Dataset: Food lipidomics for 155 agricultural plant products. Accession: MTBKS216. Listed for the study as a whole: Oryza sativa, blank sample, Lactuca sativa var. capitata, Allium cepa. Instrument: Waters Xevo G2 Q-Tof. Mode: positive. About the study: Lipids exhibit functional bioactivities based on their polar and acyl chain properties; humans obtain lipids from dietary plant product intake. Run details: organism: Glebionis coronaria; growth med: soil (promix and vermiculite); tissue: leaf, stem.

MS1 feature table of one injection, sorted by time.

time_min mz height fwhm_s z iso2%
1.89 601.422 1.6e3 10 - -
1.89 740.458 2.9e3 4 - -
1.91 496.338 5.8e3 5 - -
1.94 676.456 1.6e3 3 - -
1.95 1000.304 1.3e4 4 2 -
1.95 1000.053 1.2e4 3 2 -
1.95 999.802 5.6e3 4 - -
1.95 1332.735 3.0e3 3 3 -
1.96 393.277 1.7e3 4 - -
1.98 1003.809 1.6e3 4 - -
1.99 601.426 2.2e3 5 - -
1.99 370.296 2.0e3 3 1 -
1.99 353.268 9.7e3 4 1 -
1.99 261.222 3.4e3 4 1 -
1.99 375.250 4.2e3 2 - -
2.02 786.494 2.3e3 4 - -
2.03 618.348 3.6e4 4 1 8
2.03 619.433 1.4e4 4 1 9
2.03 659.372 3.0e3 3 - -
2.03 660.402 2.2e3 3 - -
2.04 618.426 1.1e4 5 - -
2.04 659.378 1.8e3 5 - -
2.04 499.256 1.8e3 4 - -
2.05 686.448 2.0e3 5 1 -
2.07 203.180 2.2e3 4 - -
2.08 336.325 4.8e3 5 - -
2.08 674.437 2.6e3 8 - -
2.08 798.491 2.3e3 5 - -
2.08 259.204 1.7e3 4 - -
2.11 700.448 1.8e3 8 - -
2.11 700.457 1.8e3 5 1 -
2.11 770.461 1.5e3 2 1 -
2.16 352.320 7.0e3 4 1 -
2.16 383.315 4.7e3 5 1 -
2.16 629.259 2.4e3 5 - -
2.17 566.380 1.6e5 5 1 7
2.23 704.485 2.2e3 7 1 -
2.24 632.364 3.0e3 4 1 -
2.27 377.265 5.4e3 4 1 -
2.27 662.437 3.3e3 5 - -
2.28 315.252 4.4e4 4 - -
2.28 263.237 9.4e3 5 - -
2.28 355.284 9.0e3 4 1 -
2.28 337.272 4.8e3 5 - -
2.28 259.191 4.1e3 3 - -
2.28 241.179 3.7e3 3 1 -
2.28 372.311 3.3e3 5 1 -
2.28 245.226 3.1e3 4 - -
2.28 301.237 3.1e3 4 - -
2.28 356.285 2.0e3 6 - -
2.30 814.520 3.0e3 5 1 15
2.32 800.504 7.0e3 5 1 -
2.32 731.433 5.4e3 5 1 -
2.33 772.474 3.9e3 5 - -
2.33 801.505 3.3e3 6 - -
2.33 529.384 2.6e3 4 - -
2.34 726.476 1.1e4 3 1 12
2.34 646.459 1.7e3 5 - -
2.36 619.432 2.3e3 6 - -
2.36 702.470 5.2e3 7 1 -
2.36 256.263 6.6e3 3 1 -
2.38 826.522 4.5e3 5 1 20
2.38 1144.655 3.8e3 3 3 -
2.39 660.424 3.0e3 6 - -
2.39 738.482 1.7e3 5 - -
2.44 784.481 5.2e3 6 - -
2.44 680.482 3.0e3 8 1 -
2.46 638.438 5.2e3 5 1 -
2.48 790.528 2.5e3 6 - -
2.49 331.284 6.4e3 4 - -
2.49 313.273 4.3e3 3 - -
2.49 814.520 2.0e3 5 1 -
2.50 748.475 7.3e3 5 1 -
2.53 678.470 4.3e3 6 1 -
2.53 654.430 1.8e3 3 - -
2.55 601.422 1.3e5 8 1 8
2.55 600.416 5.8e4 11 - -
2.55 583.413 4.1e4 9 1 -
2.55 565.403 1.4e4 8 1 -
2.55 1139.323 8.5e3 3 3 -
2.55 181.122 4.2e3 9 1 -
2.55 840.545 2.4e3 9 - -
2.58 636.422 6.1e3 6 1 -
2.58 599.409 5.4e3 7 - -
2.58 617.422 2.0e3 10 - -
2.59 828.539 1.0e4 7 1 -
2.59 357.301 2.2e3 5 - -
2.59 798.491 2.0e3 5 - -
2.61 824.545 3.9e3 8 - -
2.61 1077.560 3.0e3 6 - -
2.61 825.561 2.4e3 8 1 -
2.61 1077.910 2.2e3 7 - -
2.63 786.489 1.8e4 5 1 -
2.63 607.294 1.7e3 6 1 -
2.65 282.221 1.1e4 5 - -
2.69 1071.559 1.9e3 4 3 -
2.70 601.423 3.4e5 6 1 10
2.70 491.350 3.3e3 4 - -
2.70 986.612 2.3e3 8 1 -
2.72 221.152 1.9e3 10 1 -
